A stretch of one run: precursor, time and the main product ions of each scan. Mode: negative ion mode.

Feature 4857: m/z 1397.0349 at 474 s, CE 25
168.0431	7
227.2021	9
659.5165	100
660.5215	5
662.4732	5

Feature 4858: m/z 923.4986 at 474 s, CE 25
112.9849	100
180.9733	13
248.9614	6

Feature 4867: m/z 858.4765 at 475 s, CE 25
112.9849	100
180.9733	8
241.0132	5

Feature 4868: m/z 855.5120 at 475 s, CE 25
112.9849	100
180.9726	10
659.5186	10

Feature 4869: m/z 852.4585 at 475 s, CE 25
118.9660	4
146.9608	30
174.9559	100

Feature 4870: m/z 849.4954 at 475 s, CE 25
97.8633	4
102.9563	15
146.9608	25
174.9560	84
253.2180	100
254.2212	46
281.2501	6
283.2448	7
284.2481	8
301.2202	10
327.2348	16
328.2383	11
479.1779	4
789.5291	41

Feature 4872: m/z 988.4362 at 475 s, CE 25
146.9610	5
174.9558	100
194.2228	4
242.9438	33
301.8997	10

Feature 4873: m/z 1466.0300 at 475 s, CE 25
112.9851	100
208.1194	8
295.9021	10
301.9484	15
659.5120	24
660.5157	24
661.9645	12
686.5233	11

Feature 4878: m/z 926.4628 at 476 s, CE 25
112.9850	100
180.9726	11
858.5181	5

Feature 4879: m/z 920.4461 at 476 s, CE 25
146.9611	8
174.9559	100
242.9445	7

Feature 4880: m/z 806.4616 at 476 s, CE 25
78.9581	29
112.8565	22
128.9590	100
152.9954	28
227.2020	42
255.2346	54
435.3163	25
636.1601	28
719.4745	44
746.5634	42

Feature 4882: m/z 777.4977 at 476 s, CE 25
78.0522	23
102.9560	100
106.1193	20
148.1900	21
168.0428	28
434.2697	37
575.1141	23
717.5582	65

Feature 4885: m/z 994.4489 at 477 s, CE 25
80.9712	7
103.9890	6
104.9534	7
112.9849	100
144.1236	6
180.9722	32
248.9613	27
320.9329	7
346.9617	8

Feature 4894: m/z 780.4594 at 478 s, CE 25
102.9560	100
121.0280	8
171.8455	7
293.9812	9
366.4031	7
501.3612	9

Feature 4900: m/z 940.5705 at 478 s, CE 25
96.9591	2
102.9557	2
172.8460	1
390.0337	1
737.5455	1
931.3771	1
940.5713	100

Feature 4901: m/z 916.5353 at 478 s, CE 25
102.9559	14
112.9849	100
113.0666	4
201.2139	5
301.8983	10
419.7696	8

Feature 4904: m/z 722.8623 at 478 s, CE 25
199.1706	4
227.2020	100
228.2053	9
255.2337	6
662.4796	23
663.4824	7

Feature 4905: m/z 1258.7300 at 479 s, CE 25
113.0239	77
178.1363	81
223.8186	75
268.8639	74
509.0564	95
688.6279	84
709.2121	77
887.6743	84
996.7820	89
1040.6415	92
1212.7321	100

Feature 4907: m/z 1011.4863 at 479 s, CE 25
123.1610	5
146.9613	8
174.9561	100
217.8855	6
242.9436	39
750.6614	6
925.3325	6
966.6652	6

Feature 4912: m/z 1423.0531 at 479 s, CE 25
168.0431	10
227.2020	9
662.4838	5
685.5319	100

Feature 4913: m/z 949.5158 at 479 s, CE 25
112.9849	100
180.9738	11
248.9608	9
881.5200	4

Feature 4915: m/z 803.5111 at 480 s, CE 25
102.9560	100
115.8949	7
199.2480	5
241.8641	6
301.9025	13
303.8896	6
330.8161	7
685.5330	14

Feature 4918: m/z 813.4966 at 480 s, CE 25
112.9849	100
685.5322	9

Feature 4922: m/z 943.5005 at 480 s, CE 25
146.9612	8
174.9560	100
242.9448	14

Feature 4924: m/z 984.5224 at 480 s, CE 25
112.9849	100
307.6699	10
419.7218	11
834.2574	12

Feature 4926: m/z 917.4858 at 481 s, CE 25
87.0082	12
112.9849	100
148.9499	8
174.9563	12
190.0220	8
290.0890	19
290.2301	9

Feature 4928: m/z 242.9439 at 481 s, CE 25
146.9608	24
174.9559	100

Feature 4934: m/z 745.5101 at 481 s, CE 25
78.9582	6
168.0428	20
685.5317	100

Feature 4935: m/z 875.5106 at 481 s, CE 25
146.9608	26
174.9558	100

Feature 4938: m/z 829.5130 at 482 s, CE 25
128.9590	28
152.9952	21
199.8256	11
276.1979	14
328.4069	13
352.2295	11
357.8019	13
518.2582	13
616.5458	11
661.4530	11
676.3831	12
685.5361	100

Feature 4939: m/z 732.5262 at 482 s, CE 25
89.0237	21
97.0066	11
119.0344	12
152.9248	11
243.1974	23
253.2172	49
271.2283	100
281.2494	26
411.3575	13
419.5027	13
524.4703	14
672.5045	18
686.5248	42
732.5181	22

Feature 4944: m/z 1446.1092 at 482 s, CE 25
78.9582	5
168.0430	8
685.5319	100

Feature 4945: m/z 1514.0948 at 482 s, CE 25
112.9850	100
685.5316	43
745.5195	4

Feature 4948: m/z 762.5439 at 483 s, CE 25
88.9972	17
168.0432	25
188.0845	19
227.2022	41
327.2350	41
370.3488	19
685.5297	100

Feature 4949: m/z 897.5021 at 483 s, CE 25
112.9849	100
145.9276	15
252.1192	16
495.9402	17
685.5308	37
829.4844	31

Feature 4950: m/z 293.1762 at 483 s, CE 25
150.0756	11
220.1480	20
221.1548	63
236.1057	100
293.1785	28

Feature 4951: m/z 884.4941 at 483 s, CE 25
112.9849	100
180.9729	8
241.0124	12
281.2513	5
282.2542	6
303.2347	5
304.2367	4
573.4425	4
735.2079	4

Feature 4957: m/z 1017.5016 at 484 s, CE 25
75.8722	9
101.0688	10
112.9850	100
170.1614	11
180.9719	26
248.9616	15
301.9044	23

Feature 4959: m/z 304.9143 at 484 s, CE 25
146.9607	16
174.9560	100
301.9545	4

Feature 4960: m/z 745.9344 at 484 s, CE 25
78.9582	10
168.0429	28
685.5320	100
686.5354	26

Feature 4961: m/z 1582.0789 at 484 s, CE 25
94.3720	6
112.9848	100
122.7446	5
143.3747	5
146.9597	6
174.9558	19
199.5919	6
217.5904	7
261.6138	6
269.8860	6
685.5302	21
859.0551	6
1138.4750	7
1215.9160	7

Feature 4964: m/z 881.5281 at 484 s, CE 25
112.9849	100
180.9730	10
685.5330	10

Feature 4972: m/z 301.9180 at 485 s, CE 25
111.7425	79
111.9827	81
152.8882	89
211.5419	79
227.1609	100

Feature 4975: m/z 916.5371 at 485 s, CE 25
84.1133	6
112.9850	100
197.0779	6
343.8187	6
412.2021	7
431.9635	7
855.7167	8

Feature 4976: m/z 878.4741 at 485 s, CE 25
146.9605	29
174.9559	100

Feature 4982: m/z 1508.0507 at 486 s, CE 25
81.8485	32
84.9291	25
102.9560	56
126.9081	29
186.2885	23
255.2336	49
343.7101	26
391.2241	49
655.8285	28
732.7316	26
807.5073	100
900.0599	27
1120.3622	29

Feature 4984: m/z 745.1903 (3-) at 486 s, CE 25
685.5316	100

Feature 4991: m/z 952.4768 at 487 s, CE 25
112.9850	100
180.9731	13
248.9629	6
301.9491	5
388.7672	4
656.9265	5
761.4314	5
808.5519	4

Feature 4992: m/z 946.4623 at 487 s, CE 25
146.9608	11
174.9559	100
242.9440	10

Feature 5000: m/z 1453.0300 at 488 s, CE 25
227.2020	61
228.2059	10
253.2182	100
254.2213	24
688.4947	66
689.4988	64
748.5155	4

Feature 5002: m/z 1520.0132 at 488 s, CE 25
112.9849	100
188.3434	4
227.2023	4
253.2186	9
688.4974	9

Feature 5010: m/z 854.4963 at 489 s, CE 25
78.9584	12
152.9956	70
187.9737	9
192.9868	9
205.9849	11
262.0100	10
280.0237	11
281.2496	84
327.2344	27
417.2407	44
544.2682	59
590.2528	14
767.4670	11
854.4979	100

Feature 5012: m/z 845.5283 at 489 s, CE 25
92.9991	12
99.9684	13
152.9954	14
241.0128	13
253.2181	15
279.3218	12
307.2674	70
327.2364	31
680.3785	14
714.8484	15
845.5250	100

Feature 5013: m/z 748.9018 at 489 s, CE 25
227.2020	56
228.2051	4
253.2180	100
254.2217	9
688.4947	30
689.4989	9

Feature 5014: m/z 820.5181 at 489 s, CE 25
84.0099	16
131.0522	16
152.9949	47
255.2341	100
281.2485	47
297.2424	26
327.2370	20
391.2244	46
409.2333	21
469.5099	19
719.4628	37
760.5579	39
820.5246	23

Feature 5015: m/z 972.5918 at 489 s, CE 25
112.9850	100
135.9340	18
221.9624	22
319.9190	20
478.5106	21
636.4680	21

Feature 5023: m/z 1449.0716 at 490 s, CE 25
76.0542	4
167.8612	4
168.0435	10
241.2586	4
253.2174	8
685.5312	100
688.4955	6

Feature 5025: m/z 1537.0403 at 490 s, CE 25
78.9584	14
100.7274	8
147.4740	8
152.9959	24
177.8140	10
241.0133	20
253.2185	19
281.2498	44
417.2438	19
620.1953	9
833.5209	100
1422.4943	11

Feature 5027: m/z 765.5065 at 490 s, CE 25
227.2013	71
253.2208	77
303.2335	60
304.2378	72
705.5522	100

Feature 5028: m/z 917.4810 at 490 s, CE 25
112.9853	100
218.0530	19
241.0145	20
254.9599	22
295.9871	25
303.2358	23
311.8011	25
399.0025	29
417.0127	51
553.2748	27
833.5201	27
857.5259	60
859.5284	49
917.4770	40

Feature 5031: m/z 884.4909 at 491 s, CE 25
78.9582	6
112.9849	100
152.9951	12
180.9726	8
223.0016	7
241.0122	27
281.2498	18
282.2533	12
303.2340	18
304.2375	12
417.2430	8
418.2457	6
580.2991	8

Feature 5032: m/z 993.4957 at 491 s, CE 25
78.9580	4
152.9959	7
241.0128	26
255.2342	26
301.8981	7
303.2330	26
315.0488	7
391.2268	13
553.2816	16
571.2919	6
857.5226	100

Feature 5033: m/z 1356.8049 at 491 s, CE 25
163.8361	39
290.0887	100
301.9037	86
650.8450	42

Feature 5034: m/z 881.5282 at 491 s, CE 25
112.9850	100
125.8546	6
180.9733	8
259.2665	6
327.2415	6
476.1062	7
685.5317	11
793.3345	7

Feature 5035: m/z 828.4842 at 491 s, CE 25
112.9851	48
152.9956	40
255.2343	69
281.2495	38
339.6671	32
362.9491	33
391.2267	53
434.7151	30
518.2530	45
594.4794	28
760.5556	34
828.4865	100

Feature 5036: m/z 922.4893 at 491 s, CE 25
75.0659	15
152.9960	29
281.2511	40
417.2411	34
544.2637	25
767.4675	25
854.5056	100
922.4883	23

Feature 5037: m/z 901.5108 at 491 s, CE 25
152.9952	6
223.0016	6
241.0114	21
253.2179	16
281.2497	16
417.2429	14
579.2952	7
833.5226	100

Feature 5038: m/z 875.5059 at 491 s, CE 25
144.8205	8
146.9607	19
174.9560	100
279.2342	40
280.2376	28
307.9490	9
328.2346	9
376.4601	9
485.1331	9
694.6824	9
807.5139	26
815.5413	24

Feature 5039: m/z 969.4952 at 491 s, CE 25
129.9748	16
241.0129	23
253.2188	15
257.0898	9
281.2489	16
417.2455	15
833.5222	100
901.5014	13
960.3140	11

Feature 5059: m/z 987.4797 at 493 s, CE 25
236.9484	14
254.9582	9
371.0115	7
399.0017	30
417.0137	100
450.7217	6
597.0869	7
609.2368	9
655.2432	23
657.2378	7

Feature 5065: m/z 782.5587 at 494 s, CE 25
227.2033	6
253.2183	5
255.2337	100
484.3085	4
722.5367	38

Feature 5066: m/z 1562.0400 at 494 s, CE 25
78.9580	15
87.0731	10
152.9960	17
214.9487	11
241.0141	26
255.2326	21
281.2504	23
303.2352	24
557.2148	11
705.4299	10
857.5203	66
858.5221	100
1167.4406	11
1428.3770	11

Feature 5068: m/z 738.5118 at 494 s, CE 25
168.0429	6
224.0698	5
227.2021	65
253.2181	21
259.2443	7
275.2021	4
303.2339	100
452.2791	9
688.4963	8
738.5121	16

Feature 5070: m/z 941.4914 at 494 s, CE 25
107.9387	13
110.1140	12
236.9489	16
241.0146	21
281.2506	20
303.2343	24
399.0085	30
410.0707	14
417.0143	54
417.2383	19
484.4160	16
579.2928	18
587.5360	15
883.5380	100

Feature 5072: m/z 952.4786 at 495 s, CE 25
112.9850	13
152.9955	9
223.0016	5
241.0127	21
281.2495	16
282.2532	9
303.2330	16
304.2381	9
417.2438	7
418.2470	6
580.2999	6
884.5417	100

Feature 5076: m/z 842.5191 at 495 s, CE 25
112.9849	100

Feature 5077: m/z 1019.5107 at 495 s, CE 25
99.1116	4
150.1250	5
151.8380	4
152.9956	5
156.1196	4
241.0125	17
252.0522	5
281.2503	23
303.2350	22
417.2434	9
579.2949	9
585.3254	5
883.5400	100

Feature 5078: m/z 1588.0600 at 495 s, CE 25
78.9583	18
112.9847	15
152.9958	19
241.0124	50
281.2496	30
301.9508	15
303.2345	35
304.2398	15
391.2249	17
857.5185	56
858.5256	59
883.5369	82
884.5424	100
974.6636	13

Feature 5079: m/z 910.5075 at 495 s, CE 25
112.9849	100
180.9733	14

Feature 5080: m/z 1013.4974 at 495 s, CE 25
236.9486	19
254.9596	8
306.9544	7
324.9670	11
371.0059	13
399.0022	29
417.0139	100
473.2028	6
635.2554	11
657.2401	11
681.2631	20
703.2432	11
724.6360	6
857.7484	6

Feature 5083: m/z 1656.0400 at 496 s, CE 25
148.7310	21
241.0125	51
255.2341	21
267.7870	19
270.6628	19
281.2490	37
303.2315	42
560.3905	21
619.5771	19
857.5251	43
858.5245	33
883.5411	100
884.5388	73
1039.3470	22

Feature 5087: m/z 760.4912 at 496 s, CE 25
140.0116	10
196.0384	7
239.2029	9
253.2182	100
267.2364	14
268.2370	10
279.2334	13
281.2494	28
282.2528	12
283.2443	31
301.2184	11
327.2343	64
450.2649	13
760.4973	31

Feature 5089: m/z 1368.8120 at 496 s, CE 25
87.0079	54
120.1008	16
168.9572	15
182.0117	19
250.2999	19
290.0890	100
301.9482	33
1368.7932	49

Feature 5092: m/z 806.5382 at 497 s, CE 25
78.9582	21
102.9564	13
152.9954	42
163.9597	6
191.9780	6
255.2337	100
327.2340	18
358.1642	7
391.2270	54
409.2386	23
640.3818	7
719.4765	31
746.5311	11

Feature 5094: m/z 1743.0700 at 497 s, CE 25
125.0424	25
152.9954	39
241.0131	58
255.2365	25
281.2501	39
303.2339	51
417.0130	34
516.2000	27
857.5197	86
858.5338	51
883.5381	100
884.5485	87
1029.1707	29
1115.8462	31

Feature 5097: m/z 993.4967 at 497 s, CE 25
166.0463	32
265.0084	35
291.1104	33
301.9013	100
857.5258	85

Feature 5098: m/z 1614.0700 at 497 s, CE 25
78.9581	10
112.9850	10
152.9957	7
223.0019	8
241.0122	30
281.2500	31
282.2532	9
303.2343	26
304.2367	7
417.2415	10
579.2961	12
580.3026	7
883.5386	85
884.5416	100

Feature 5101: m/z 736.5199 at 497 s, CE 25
76.8892	4
100.8662	5
188.8067	5
204.9999	5
213.1861	10
227.2018	79
241.2181	100
255.2339	35
277.2190	11
279.2347	13
341.9619	6
424.3661	5
647.1859	5
676.4935	52

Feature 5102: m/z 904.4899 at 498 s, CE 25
89.0236	7
113.0239	4
146.9610	25
174.9560	100
318.1488	4
772.0301	5
783.6929	5
858.6006	11

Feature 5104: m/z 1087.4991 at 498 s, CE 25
241.0131	16
281.2502	17
303.2349	15
330.9820	21
398.9706	14
828.8676	13
883.5384	100

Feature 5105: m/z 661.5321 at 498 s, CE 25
78.9581	13
168.0429	45
661.5318	100

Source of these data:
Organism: Homo sapiens
MS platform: ABI Sciex 6600 TripleTOF
This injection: genotype: circLARP2 knockout; material: Cultured cells; strain: PLC/PRF/5 (PLC) hepatocellular carcinoma cell line; chromatography: HILIC; ACQUITY UPLC BEH Amide (100 x 2.1mm,1.7um)
Dataset: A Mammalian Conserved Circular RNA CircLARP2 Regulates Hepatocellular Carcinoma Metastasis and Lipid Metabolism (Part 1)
